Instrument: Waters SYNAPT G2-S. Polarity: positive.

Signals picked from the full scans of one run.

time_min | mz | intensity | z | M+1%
17.36 | 294.695 | 5.2e2 | - | -
17.38 | 434.240 | 4.9e2 | - | -
17.39 | 381.287 | 1.3e3 | - | -
17.39 | 473.827 | 5.6e2 | - | -
17.40 | 563.348 | 6.9e2 | - | -
17.43 | 388.255 | 5.1e2 | - | -
17.43 | 285.336 | 4.9e2 | - | -
17.46 | 450.821 | 5.2e2 | - | -
17.47 | 432.253 | 1.3e3 | - | -
17.48 | 563.350 | 7.8e2 | - | -
17.52 | 434.241 | 5.2e2 | - | -
17.55 | 374.945 | 5.4e2 | - | -
17.57 | 388.251 | 5.6e2 | - | -
17.58 | 374.940 | 5.6e2 | - | -
17.61 | 395.764 | 8.1e2 | 2 | 30
17.62 | 372.759 | 6.1e2 | - | -
17.63 | 549.332 | 1.3e3 | - | -
17.64 | 388.255 | 5.8e2 | 2 | 65
17.64 | 550.336 | 5.2e2 | - | -
17.65 | 450.343 | 6.2e2 | - | -
17.66 | 374.254 | 6.3e2 | - | -
17.67 | 372.756 | 8.3e2 | 2 | 71
17.67 | 395.262 | 1.7e3 | - | -
17.67 | 473.825 | 5.4e2 | - | -
17.69 | 473.324 | 9.4e2 | - | -
17.70 | 374.761 | 6.3e2 | - | -
17.70 | 414.954 | 7.3e2 | - | -
17.71 | 256.965 | 6.2e3 | - | -
17.72 | 257.969 | 4.9e2 | - | -
17.72 | 98.976 | 8.5e3 | - | -
17.75 | 140.003 | 1.8e3 | - | -
17.77 | 158.013 | 1.0e3 | - | -
17.79 | 374.940 | 6.9e2 | - | -
17.80 | 450.819 | 6.2e2 | - | -
17.80 | 158.997 | 1.4e3 | - | -
17.80 | 388.758 | 5.7e2 | - | -
17.81 | 240.988 | 7.4e2 | 1 | 18
17.83 | 332.229 | 7.8e2 | - | -
17.84 | 374.254 | 6.4e2 | 1 | 27
17.87 | 374.259 | 6.0e2 | - | -
